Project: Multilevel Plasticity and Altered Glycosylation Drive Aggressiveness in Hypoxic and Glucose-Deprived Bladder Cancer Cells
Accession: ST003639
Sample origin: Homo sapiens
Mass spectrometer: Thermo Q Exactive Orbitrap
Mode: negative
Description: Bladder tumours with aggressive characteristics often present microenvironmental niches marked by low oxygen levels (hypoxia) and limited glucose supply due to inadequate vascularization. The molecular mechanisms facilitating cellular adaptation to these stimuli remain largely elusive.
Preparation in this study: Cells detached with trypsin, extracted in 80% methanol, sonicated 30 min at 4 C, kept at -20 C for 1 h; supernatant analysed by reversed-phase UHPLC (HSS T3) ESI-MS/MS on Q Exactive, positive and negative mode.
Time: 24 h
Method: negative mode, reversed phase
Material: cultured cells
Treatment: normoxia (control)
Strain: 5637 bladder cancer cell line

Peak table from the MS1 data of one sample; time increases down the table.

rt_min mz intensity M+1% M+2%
15.54 135.0444 1.4e5 - -
15.54 412.8903 1.4e5 - -
15.54 344.9579 1.3e5 - -
15.54 133.9301 1.3e5 - -
15.56 465.8211 7.1e5 - -
15.56 206.9505 6.8e5 - -
15.56 360.8801 6.6e5 - -
15.56 292.8922 6.3e5 - -
15.56 490.8387 5.7e5 - -
15.56 100.9028 5.4e5 - -
15.56 110.9421 5.4e5 - -
15.56 102.9011 4.9e5 - -
15.56 187.8394 4.9e5 - -
15.56 375.8554 4.7e5 - -
15.56 158.9280 4.7e5 - -
15.56 156.9292 4.5e5 - -
15.56 144.9034 4.4e5 - -
15.56 428.8675 4.3e5 - -
15.56 142.8960 3.9e5 - -
15.56 208.9482 3.8e5 - -
15.56 263.8775 3.3e5 - -
15.56 188.8937 3.3e5 - -
15.56 344.9023 3.2e5 - -
15.56 602.7940 3.2e5 - -
15.56 539.8263 3.2e5 - -
15.56 266.9110 3.2e5 - -
15.56 176.8430 3.0e5 - -
15.56 309.8676 2.7e5 - -
15.56 310.8651 2.5e5 - -
15.56 305.8726 2.5e5 - -
15.56 328.8817 2.4e5 - -
15.56 670.7821 2.3e5 - -
15.56 620.7967 2.2e5 - -
15.56 496.8559 2.0e5 - -
15.56 573.8028 2.0e5 - -
15.56 443.8440 1.6e5 - -
15.56 324.9089 1.6e5 - -
15.56 185.1544 1.6e5 - -
15.56 403.8507 1.5e5 - -
15.58 534.8057 6.4e5 - -
15.58 316.8590 5.0e5 - -
15.58 200.9195 4.7e5 - -
15.58 540.8232 4.0e5 - -
15.58 191.9285 3.9e5 - -
15.58 460.8051 3.6e5 - -
15.58 108.9347 3.3e5 - -
15.58 178.8433 3.0e5 - -
15.58 202.9183 2.7e5 - -
15.58 256.9212 2.7e5 - -
15.58 129.0913 2.6e5 - -
15.58 264.8740 2.6e5 - -
15.58 101.0598 2.4e5 - -
15.58 476.7775 2.4e5 - -
15.58 180.8399 2.1e5 - -
15.58 227.2021 2.1e5 - -
15.58 204.9442 1.9e5 - -
15.58 438.8569 1.8e5 - -
15.58 237.9571 1.8e5 - -
15.58 608.8113 1.7e5 - -
15.58 241.2179 1.7e5 - -
15.58 444.8413 1.7e5 - -
15.58 100.9525 1.6e5 - -
15.58 146.0241 1.5e5 - -
15.58 166.0505 1.5e5 - -
15.58 256.9377 1.5e5 - -
15.58 80.9737 1.4e5 - -
15.58 176.8577 1.4e5 - -
15.58 199.1704 1.3e5 - -
15.60 204.9567 3.1e5 - -
15.60 178.8400 2.2e5 - -
15.60 157.0235 1.9e5 - -
15.60 137.0349 1.9e5 - -
15.60 191.9234 1.6e5 - -
15.62 203.9368 6.9e5 - -
15.62 202.9610 6.7e5 - -
15.62 466.8178 6.0e5 - -
15.62 262.8591 5.8e5 - -
15.62 136.9829 5.4e5 - -
15.62 250.8589 5.3e5 - -
15.62 184.9500 3.4e5 - -
15.62 370.8697 3.3e5 - -
15.62 222.8635 2.5e5 - -
15.62 376.8867 1.9e5 - -
15.62 322.8922 1.5e5 - -
15.62 159.9463 1.4e5 - -
15.62 316.8714 1.4e5 - -
15.64 254.9422 5.2e5 - -
15.64 519.3288 4.3e5 - -
15.64 386.8430 2.9e5 - -
15.64 340.8367 2.8e5 - -
15.64 306.9382 2.7e5 - -
15.64 263.9166 2.6e5 - -
15.64 178.9631 2.3e5 - -
15.64 547.3240 2.3e5 - -
15.64 392.8479 2.2e5 - -
15.64 291.9118 2.0e5 - -
15.64 322.9296 1.8e5 - -
15.64 178.9929 1.7e5 - -
15.64 226.9456 1.7e5 - -
15.64 346.8417 1.3e5 - -
15.66 320.9341 5.9e5 - -
15.66 118.0082 5.6e5 - -
15.66 340.9212 5.0e5 - -
15.66 190.9751 5.0e5 - -
15.66 278.9503 4.4e5 - -
15.66 267.9219 4.0e5 - -
15.66 138.8594 4.0e5 - -
15.66 386.8833 3.9e5 - -
15.66 232.7643 3.7e5 - -
15.66 137.9170 3.1e5 - -
15.66 308.8993 3.1e5 - -
15.66 184.9627 3.1e5 - -
15.66 252.9039 3.1e5 - -
15.66 358.8886 3.0e5 - -
15.66 290.9013 2.8e5 - -
15.66 376.8523 2.7e5 - -
15.66 380.9139 2.6e5 - -
15.66 234.7617 2.6e5 - -
15.66 448.8546 2.5e5 - -
15.66 346.9383 2.5e5 - -
15.66 488.8466 2.1e5 - -
15.66 348.9290 1.6e5 - -
15.66 300.9033 1.6e5 - -
15.66 359.8988 1.6e5 - -
15.66 432.8815 1.4e5 - -
15.66 248.8878 1.4e5 - -
15.66 157.0114 1.4e5 - -
15.66 321.8733 1.2e5 - -
15.66 438.8234 1.2e5 - -
15.68 356.8934 6.2e5 - -
15.68 218.9705 5.6e5 - -
15.68 328.8983 5.1e5 - -
15.68 338.9173 4.7e5 - -
15.68 162.9825 4.5e5 - -
15.68 297.8389 3.4e5 - -
15.68 270.9424 3.4e5 - -
15.68 136.8714 3.3e5 - -
15.68 326.8310 2.7e5 - -
15.68 192.9934 2.7e5 - -
15.68 310.9224 2.7e5 - -
15.68 230.7667 2.5e5 - -
15.68 420.8596 2.4e5 - -
15.68 270.9299 2.4e5 - -
15.68 249.9113 2.2e5 - -
15.68 366.9119 2.1e5 - -
15.68 298.9370 1.9e5 - -
15.68 406.8698 1.6e5 - -
15.68 90.9970 1.5e5 - -
15.68 281.0108 1.5e5 - -
15.68 266.8859 1.4e5 - -
15.68 396.8861 1.2e5 - -
15.68 379.8698 1.1e5 - -
15.68 302.8873 1.0e5 - -
15.68 181.8995 1.0e5 - -
15.70 128.8773 6.3e5 - -
15.70 229.9594 5.2e5 - -
15.70 212.9580 4.4e5 - -
15.70 176.9983 3.6e5 - -
15.70 168.8359 2.5e5 - -
15.70 188.9490 2.1e5 - -
15.70 226.9814 2.1e5 - -
15.70 172.8299 1.9e5 - -
15.70 218.9825 1.8e5 - -
15.70 201.9940 1.7e5 - -
15.70 346.8907 1.6e5 - -
15.70 222.9851 1.6e5 - -
15.70 367.8470 1.6e5 - -
15.70 406.8214 1.6e5 - -
15.70 173.9983 1.6e5 - -
15.70 165.8918 1.4e5 - -
15.70 396.8732 1.3e5 - -
15.70 370.9106 1.3e5 - -
15.70 312.8550 1.3e5 - -
15.70 149.0030 1.2e5 - -
15.70 239.9269 1.2e5 - -
15.70 378.8455 1.2e5 - -
15.70 198.9409 1.1e5 - -
15.70 258.9528 1.1e5 - -
15.70 240.8301 8.8e4 - -
15.70 276.8877 8.7e4 - -
15.72 280.9412 6.4e5 - -
15.72 245.9842 5.6e5 - -
15.72 267.9719 5.4e5 - -
15.72 240.8794 5.4e5 - -
15.72 150.9887 4.3e5 - -
15.72 150.9772 4.1e5 - -
15.72 236.9688 4.0e5 - -
15.72 194.9897 3.9e5 - -
15.72 170.8330 3.9e5 - -
15.72 87.0077 3.2e5 - -
15.72 352.8715 2.8e5 - -
15.72 248.9130 2.7e5 - -
15.72 164.8356 2.6e5 - -
15.72 206.9833 2.3e5 - -
15.72 146.0033 2.2e5 - -
15.72 242.8763 2.1e5 - -
15.72 316.8020 1.9e5 - -
15.72 175.9203 1.8e5 - -
15.72 259.9343 1.8e5 - -
15.72 220.9884 1.8e5 - -
15.72 229.0051 1.7e5 - -
15.72 238.9160 1.6e5 - -
15.72 242.9175 1.6e5 - -
15.72 148.9838 1.5e5 - -
15.72 395.8424 1.5e5 - -
15.72 141.9590 1.4e5 - -
15.72 335.8862 1.4e5 - -
15.72 174.8650 1.1e5 - -
15.72 266.9528 1.1e5 - -
15.72 355.0301 1.1e5 - -
15.72 318.8703 9.9e4 - -
15.75 159.8863 6.6e5 - -
15.75 185.9494 4.1e5 - -
15.75 196.9437 4.0e5 - -
15.75 170.9457 3.7e5 - -
15.75 161.8841 3.5e5 - -
15.75 195.8550 3.3e5 - -
15.75 140.9534 3.3e5 - -
15.75 396.8390 2.9e5 - -
15.75 207.9655 2.5e5 - -
15.75 368.8445 2.4e5 - -
15.75 224.9510 2.3e5 - -
15.75 268.9194 2.3e5 - -
15.75 269.9368 2.0e5 - -
15.75 310.8387 1.7e5 - -
15.75 240.9238 1.7e5 - -
15.75 368.9159 1.6e5 - -
15.75 154.9594 1.5e5 - -
15.75 405.8646 1.3e5 - -
15.75 198.8897 1.3e5 - -
15.75 278.9433 1.2e5 - -
15.75 191.9554 1.1e5 - -
15.75 193.9935 1.1e5 - -
15.75 183.9537 1.1e5 - -
15.75 357.9113 1.0e5 - -
15.75 346.8654 9.1e4 - -
15.77 300.8910 6.1e5 - -
15.77 267.8994 4.5e5 - -
15.77 197.8523 3.6e5 - -
15.77 202.9396 2.5e5 - -
15.77 192.9104 2.5e5 - -
15.77 242.9348 2.3e5 - -
15.77 234.9793 1.7e5 - -
15.77 370.8388 1.6e5 - -
15.77 255.9479 1.5e5 - -
15.77 227.9525 1.5e5 - -
15.77 330.8938 1.5e5 - -
15.77 264.9640 1.1e5 - -
15.77 277.9053 8.9e4 - -
15.79 151.0317 2.3e5 - -
15.79 284.9185 1.9e5 - -
15.79 219.9299 1.9e5 - -
15.79 176.9788 1.4e5 - -
15.79 312.9134 1.2e5 - -
15.79 296.8405 1.1e5 - -
15.79 188.8614 1.1e5 - -
15.79 181.9170 1.0e5 - -
15.81 246.9658 2.9e5 - -
15.81 328.8861 1.1e5 - -
15.81 268.8747 1.1e5 - -
15.81 305.9271 1.0e5 - -
15.83 363.8939 2.5e5 - -
15.83 139.9774 2.3e5 - -
15.83 265.8958 1.5e5 - -
15.83 317.8231 1.3e5 - -
15.83 265.8781 8.6e4 - -
15.85 179.0019 3.8e5 - -
15.85 246.9426 1.8e5 - -
15.85 236.9138 1.7e5 - -
15.85 197.9637 1.5e5 - -
15.85 379.8215 1.5e5 - -
15.85 215.8800 1.3e5 - -
15.85 307.8910 1.3e5 - -
15.85 424.8192 1.3e5 - -
15.85 505.8023 1.2e5 - -
15.85 295.8327 1.1e5 - -
15.85 185.1542 9.8e4 - -
15.88 339.8412 3.5e5 - -
15.88 335.8996 2.7e5 - -
15.88 205.9158 2.6e5 - -
15.88 223.9631 2.6e5 - -
15.88 247.9242 1.7e5 - -
15.88 445.8134 1.3e5 - -
15.88 435.8227 1.3e5 - -
15.88 521.7753 1.2e5 - -
15.88 469.7992 1.2e5 - -
15.88 263.8666 1.2e5 - -
15.88 388.8168 1.1e5 - -
15.88 455.8099 1.0e5 - -
15.88 365.8408 9.7e4 - -
15.88 347.8496 9.5e4 - -
15.88 225.9094 9.3e4 - -
15.90 367.8365 6.2e5 - -
15.90 369.8743 2.8e5 - -
15.90 338.8333 2.4e5 - -
15.90 257.8825 2.4e5 - -
15.90 384.8264 1.4e5 - -
15.90 408.7900 1.4e5 - -
15.90 183.9252 1.2e5 - -
15.90 407.8284 1.1e5 - -
15.90 281.8848 1.0e5 - -
15.90 456.7703 8.9e4 - -
15.90 185.8780 8.4e4 - -
15.92 169.9685 2.2e5 - -
15.92 397.8694 2.0e5 - -
15.92 265.9159 1.6e5 - -
15.92 221.9051 1.6e5 - -
15.92 285.8778 1.2e5 - -
15.92 541.7116 1.1e5 - -
15.92 221.9473 1.0e5 - -
15.92 413.8420 8.9e4 - -
15.94 284.9015 2.3e5 - -
15.94 395.8306 1.3e5 - -
15.94 469.7819 1.2e5 - -
15.94 346.8419 1.2e5 - -
15.94 440.8291 1.1e5 - -
15.94 176.8577 8.9e4 - -
15.94 512.7586 8.9e4 - -
15.96 208.9312 1.8e5 - -
15.96 384.8390 1.7e5 - -
15.96 207.9412 1.2e5 - -
15.96 422.7895 1.0e5 - -
15.96 198.9063 8.9e4 - -
15.98 424.7848 4.9e5 - -
15.98 153.9119 3.5e5 - -
15.98 145.9302 3.4e5 - -
15.98 367.7871 3.1e5 - -
15.98 366.8284 2.0e5 - -
15.98 289.8546 1.2e5 - -
15.98 394.7950 1.1e5 - -
15.98 356.8433 1.1e5 - -
15.98 153.8935 8.6e4 - -
16.00 135.9458 6.7e5 - -
16.00 396.7902 4.1e5 - -
16.00 498.7855 3.2e5 - -
16.00 276.8588 2.6e5 - -
16.00 328.8368 2.2e5 - -
16.00 269.9071 1.9e5 - -
16.00 484.7635 1.6e5 - -
16.00 222.9262 1.5e5 - -
16.00 135.9013 1.4e5 - -
16.00 155.9091 1.1e5 - -
16.00 526.7489 1.1e5 - -
16.00 441.7747 1.1e5 - -
16.00 513.7178 1.1e5 - -
16.00 207.9394 1.0e5 - -
16.00 414.7565 1.0e5 - -
16.00 159.9299 8.0e4 - -
16.00 249.9788 7.8e4 - -
16.03 273.8678 3.7e5 - -
16.03 296.8647 2.1e5 - -
16.03 515.7753 1.7e5 - -
16.03 322.8642 1.4e5 - -
16.03 212.8973 1.0e5 - -
16.03 380.8169 9.8e4 - -
16.03 198.9023 9.3e4 - -
16.03 359.8176 9.0e4 - -
16.03 346.8032 8.7e4 - -
16.03 129.0914 7.1e4 - -
16.05 395.7819 5.8e5 - -
16.05 301.8627 2.6e5 - -
16.05 245.8601 1.4e5 - -
16.05 244.9141 1.3e5 - -
16.05 391.8029 1.1e5 - -
16.05 132.9222 8.8e4 - -
16.05 484.7148 7.8e4 - -
16.07 408.8120 1.8e5 - -
16.07 281.8760 1.2e5 - -
16.09 268.8253 2.4e5 - -
16.09 295.8442 1.8e5 - -
16.09 218.8858 1.5e5 - -
16.09 158.9345 1.4e5 - -
16.09 248.8477 1.2e5 - -
16.09 203.8587 9.9e4 - -
16.09 230.8781 9.1e4 - -
16.09 413.7805 8.9e4 - -
16.09 97.9585 8.9e4 - -
16.09 312.8162 8.3e4 - -
16.09 121.9059 7.7e4 - -
16.09 295.8328 7.1e4 - -
16.11 330.8162 4.3e5 - -
16.11 358.8112 1.6e5 - -
16.11 393.7864 1.5e5 - -
16.11 274.8758 1.1e5 - -
16.11 412.7721 9.3e4 - -
16.11 183.8770 9.1e4 - -
16.11 381.8012 9.0e4 - -
16.11 278.8808 8.5e4 - -
16.11 176.9788 8.2e4 - -
16.11 185.1543 7.5e4 - -
16.14 302.8211 1.9e5 - -
16.14 496.7885 1.1e5 - -
16.14 412.8338 9.6e4 - -
16.14 329.8450 8.0e4 - -
16.14 98.9633 7.5e4 - -
16.14 151.9040 7.4e4 - -
16.16 313.8136 6.5e5 - -
16.16 247.8396 2.9e5 - -
16.16 204.9316 2.2e5 - -
16.16 179.0407 1.9e5 - -
